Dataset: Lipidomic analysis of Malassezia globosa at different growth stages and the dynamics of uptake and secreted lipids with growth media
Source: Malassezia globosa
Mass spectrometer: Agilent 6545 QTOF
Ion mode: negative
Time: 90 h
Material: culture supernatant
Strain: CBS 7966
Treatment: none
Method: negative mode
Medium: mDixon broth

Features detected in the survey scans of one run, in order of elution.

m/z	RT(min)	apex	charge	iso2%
177.017	1.07	1.0e3	-	-
301.146	1.07	9.3e2	-	-
1384.887	1.08	2.3e3	1	67
428.282	1.08	1.8e3	-	-
231.161	1.08	1.3e3	-	-
477.323	1.09	1.4e3	-	-
253.145	1.10	2.5e3	1	-
527.324	1.10	1.7e3	-	-
533.313	1.10	1.0e3	-	-
255.160	1.11	1.7e3	-	-
466.319	1.11	1.7e3	1	-
357.229	1.11	1.6e3	-	-
399.240	1.12	2.4e3	1	-
573.172	1.12	1.2e3	1	45
393.267	1.12	1.5e3	1	-
223.798	1.13	1.8e3	-	-
107.025	1.13	1.4e3	-	-
109.041	1.14	1.7e3	-	-
169.834	1.14	1.4e3	-	-
116.025	1.14	1.3e3	-	-
578.329	1.14	1.0e3	-	-
168.835	1.14	1.1e3	-	-
911.638	1.16	1.8e3	1	-
450.288	1.16	1.2e3	-	-
451.308	1.16	1.9e3	1	-
506.333	1.16	1.2e3	1	-
550.338	1.16	1.0e3	-	-
385.240	1.17	2.4e3	1	-
525.318	1.17	2.1e3	1	-
576.317	1.17	1.2e3	-	-
528.319	1.17	1.4e3	1	-
441.244	1.17	1.2e3	-	-
579.326	1.17	9.6e2	1	64
914.636	1.17	9.5e2	1	-
901.606	1.18	2.1e3	1	-
869.544	1.18	2.0e3	1	-
522.291	1.18	1.2e3	-	-
542.281	1.18	1.0e3	-	-
493.237	1.18	1.0e3	-	-
520.292	1.18	1.0e3	-	-
469.237	1.18	9.9e2	-	-
841.547	1.18	1.9e3	1	-
893.540	1.18	1.7e3	1	-
774.500	1.18	1.3e3	1	-
507.278	1.18	1.3e3	-	-
524.292	1.18	1.1e3	-	-
478.289	1.18	1.0e3	-	-
939.638	1.18	1.0e3	1	-
170.833	1.19	1.3e3	-	-
327.219	1.19	1.2e3	-	-
915.570	1.19	1.1e3	-	-
221.800	1.19	1.0e3	-	-
203.017	1.19	9.7e2	-	-
525.288	1.19	2.3e3	1	-
503.263	1.19	1.1e3	-	-
520.366	1.19	1.1e3	-	-
202.019	1.19	1.0e3	-	-
549.270	1.20	1.6e3	-	-
172.830	1.21	1.3e3	-	-
564.317	1.21	2.2e3	-	-
616.318	1.21	1.4e3	-	-
119.025	1.21	1.2e3	-	-
561.279	1.21	1.0e3	-	-
257.176	1.21	9.7e2	-	-
942.634	1.22	2.1e3	1	-
592.308	1.22	2.0e3	-	-
204.017	1.22	1.8e3	-	-
520.309	1.22	1.7e3	1	-
975.595	1.22	1.7e3	1	-
287.223	1.22	1.3e3	-	-
201.150	1.22	1.1e3	-	-
742.459	1.22	1.1e3	-	-
589.317	1.22	1.0e3	-	-
617.319	1.22	9.7e2	-	-
205.014	1.22	2.5e3	-	-
381.233	1.22	1.3e3	-	-
131.014	1.23	2.2e3	-	-
132.013	1.23	2.2e3	-	-
720.462	1.23	2.2e3	-	-
856.597	1.23	1.7e3	-	-
534.344	1.23	1.4e3	-	-
594.300	1.23	1.3e3	-	-
535.348	1.23	9.6e2	-	-
350.235	1.23	9.5e2	-	-
397.228	1.23	9.3e2	-	-
838.583	1.23	2.4e3	1	-
566.286	1.23	1.9e3	-	-
545.290	1.23	1.8e3	1	-
571.293	1.23	1.7e3	-	-
312.173	1.23	1.5e3	-	-
496.297	1.23	1.5e3	-	-
352.251	1.23	1.2e3	-	-
548.293	1.23	1.1e3	-	-
543.295	1.23	1.0e3	-	-
813.553	1.23	9.3e2	-	-
853.525	1.24	2.6e3	1	23
523.289	1.24	1.9e3	-	-
549.288	1.24	1.4e3	-	-
493.282	1.24	1.3e3	-	-
325.202	1.24	1.3e3	-	-
879.491	1.24	1.3e3	-	-
1230.847	1.24	1.3e3	-	-
569.292	1.24	1.1e3	-	-
1253.824	1.24	9.6e2	1	-
495.296	1.24	2.4e3	-	-
1261.804	1.24	1.8e3	1	-
297.154	1.24	1.5e3	-	-
337.206	1.24	1.4e3	-	-
541.281	1.24	1.2e3	-	-
236.105	1.24	1.1e3	-	-
810.378	1.24	1.0e3	-	-
567.286	1.25	2.5e3	-	-
595.294	1.25	2.4e3	1	-
823.556	1.25	1.9e3	1	-
404.384	1.25	1.1e3	-	-
809.482	1.25	1.1e3	-	-
1328.280	1.25	9.9e2	-	-
303.200	1.25	9.5e2	-	-
521.293	1.26	2.4e3	-	-
877.490	1.26	2.3e3	1	-
748.493	1.26	1.7e3	1	-
239.166	1.26	1.3e3	-	-
809.395	1.26	1.2e3	-	-
321.212	1.26	1.1e3	-	-
487.266	1.26	1.6e3	-	-
493.297	1.26	1.6e3	-	-
568.297	1.26	1.6e3	1	65
494.298	1.26	1.3e3	-	-
480.288	1.26	1.1e3	-	-
221.155	1.26	9.7e2	-	-
898.606	1.27	2.3e3	1	-
421.228	1.27	2.1e3	-	-
721.462	1.27	1.1e3	-	-
475.269	1.27	1.5e3	-	-
353.201	1.27	1.3e3	-	-
939.632	1.28	2.0e3	1	22
566.297	1.28	1.9e3	-	-
498.295	1.28	1.5e3	-	-
547.297	1.28	1.5e3	-	-
892.581	1.28	1.4e3	-	-
893.579	1.28	1.3e3	-	-
908.577	1.28	9.7e2	-	-
574.272	1.28	2.4e3	1	20
1318.877	1.28	2.3e3	1	41
503.304	1.28	2.2e3	-	-
594.299	1.28	1.5e3	-	-
519.314	1.28	1.5e3	-	-
309.174	1.28	1.5e3	-	-
501.301	1.28	1.4e3	-	-
611.305	1.28	1.0e3	-	-
1330.824	1.28	1.0e3	1	-
786.483	1.28	9.7e2	1	-
450.292	1.29	2.3e3	-	-
907.605	1.29	2.2e3	1	-
576.227	1.29	2.0e3	1	-
770.489	1.29	1.9e3	1	-
313.239	1.29	1.9e3	-	-
967.629	1.29	1.8e3	1	36
563.314	1.29	1.6e3	-	-
774.466	1.29	1.1e3	-	-
536.301	1.29	1.0e3	-	-
991.569	1.29	9.6e2	1	-
544.293	1.29	9.3e2	-	-
113.003	1.29	9.2e2	-	-
907.577	1.29	2.2e3	-	-
742.459	1.29	2.1e3	-	-
588.327	1.29	1.6e3	-	-
130.996	1.29	1.4e3	-	-
961.599	1.29	1.2e3	-	-
389.270	1.29	1.1e3	-	-
130.017	1.30	2.0e3	-	-
204.017	1.30	1.8e3	-	-
979.607	1.30	1.1e3	-	-
203.019	1.30	1.1e3	-	-
923.602	1.30	1.0e3	-	-
574.321	1.30	9.5e2	-	-
1468.868	1.30	9.4e2	1	-
176.021	1.31	1.0e3	-	-
561.390	1.31	1.2e3	1	-
814.518	1.31	1.0e3	-	-
311.224	1.32	2.3e3	-	-
157.015	1.32	1.7e3	-	-
337.239	1.32	1.4e3	-	-
561.282	1.32	1.1e3	-	-
109.041	1.34	1.9e3	-	-
170.833	1.34	1.7e3	-	-
119.025	1.34	1.2e3	-	-
447.312	1.35	1.2e3	-	-
121.041	1.36	1.3e3	-	-
840.601	1.37	2.3e3	1	-
389.271	1.37	2.3e3	1	-
475.324	1.37	1.5e3	-	-
545.326	1.37	1.1e3	-	-
544.338	1.37	9.9e2	-	-
287.224	1.37	9.2e2	-	-
519.330	1.37	2.3e3	-	-
468.290	1.37	1.6e3	-	-
772.520	1.37	1.5e3	1	-
530.210	1.37	1.1e3	-	-
873.619	1.37	1.1e3	-	-
